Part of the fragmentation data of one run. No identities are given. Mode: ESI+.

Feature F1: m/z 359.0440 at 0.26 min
'62.9822' '9'; '132.0036' '8'; '134.0193' '5'; '138.0531' '5'; '146.0193' '4'; '160.0346' '3'; '189.0615' '3'; '199.9913' '19'; '204.0248' '14'; '226.0064' '4'
'255.0330' '7'; '257.0486' '9'; '269.0486' '54'; '270.0522' '5'; '287.0592' '16'; '301.0385' '14'; '315.0543' '5'; '359.0441' '100'

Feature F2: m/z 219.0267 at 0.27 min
'82.9451' '100'; '90.9767' '29'; '159.0507' '10'; '162.0503' '5'; '177.0615' '16'

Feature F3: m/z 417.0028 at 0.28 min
'62.9822' '5'; '96.9220' '4'; '199.9914' '31'; '255.0331' '11'; '269.0488' '5'; '323.0205' '6'; '337.0363' '6'; '359.0443' '8'; '381.0262' '100'; '382.0297' '13'

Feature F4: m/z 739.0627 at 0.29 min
'80.9481' '63'; '82.9451' '18'; '90.9768' '8'; '96.9220' '15'; '112.8960' '4'; '135.0034' '100'; '150.9771' '9'; '191.0409' '13'; '199.9915' '24'; '203.0534' '38'
'216.9233' '8'; '255.0329' '12'; '269.0485' '13'; '337.0368' '10'; '359.0447' '10'; '381.0270' '19'; '403.0089' '20'

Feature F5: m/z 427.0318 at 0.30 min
'96.9220' '4'; '135.0034' '100'; '191.0410' '6'; '199.9915' '20'; '247.0169' '7'; '255.0331' '6'; '381.0265' '54'; '382.0301' '7'

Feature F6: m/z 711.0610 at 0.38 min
'80.9480' '11'; '132.0037' '15'; '135.0034' '44'; '138.0531' '11'; '175.0459' '11'; '176.0664' '4'; '203.0534' '33'; '203.0774' '21'; '204.0250' '22'; '217.0566' '6'
'247.0669' '5'; '279.0565' '15'; '315.0804' '100'; '316.0838' '10'; '337.0623' '84'; '338.0656' '10'; '396.9918' '5'; '711.0620' '5'

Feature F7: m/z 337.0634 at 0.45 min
'62.9821' '4'; '132.0037' '18'; '138.0531' '6'; '146.0192' '5'; '156.9807' '3'; '160.0346' '3'; '164.0294' '3'; '174.9918' '20'; '175.0458' '9'; '178.0091' '5'
'193.0027' '14'; '203.0775' '15'; '204.0248' '28'; '217.0022' '31'; '217.0562' '6'; '221.0874' '5'; '233.0512' '6'; '235.0127' '7'; '239.9944' '3'; '247.0667' '7'
'261.0459' '3'; '265.0647' '14'; '266.0665' '3'; '277.0236' '5'; '279.0565' '16'; '283.0751' '3'; '309.0547' '4'; '337.0637' '100'

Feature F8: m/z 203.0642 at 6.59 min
'77.9150' '2'; '122.0717' '3'; '161.0829' '3'; '162.1024' '3'; '175.0980' '3'; '203.0644' '100'

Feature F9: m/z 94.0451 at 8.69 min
'67.0294' '13'; '67.0546' '76'; '71.0294' '100'; '80.0346' '44'

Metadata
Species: Mus musculus
MS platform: Q Exactive
Sample: material: blood plasma; time: 10 weeks
Dataset: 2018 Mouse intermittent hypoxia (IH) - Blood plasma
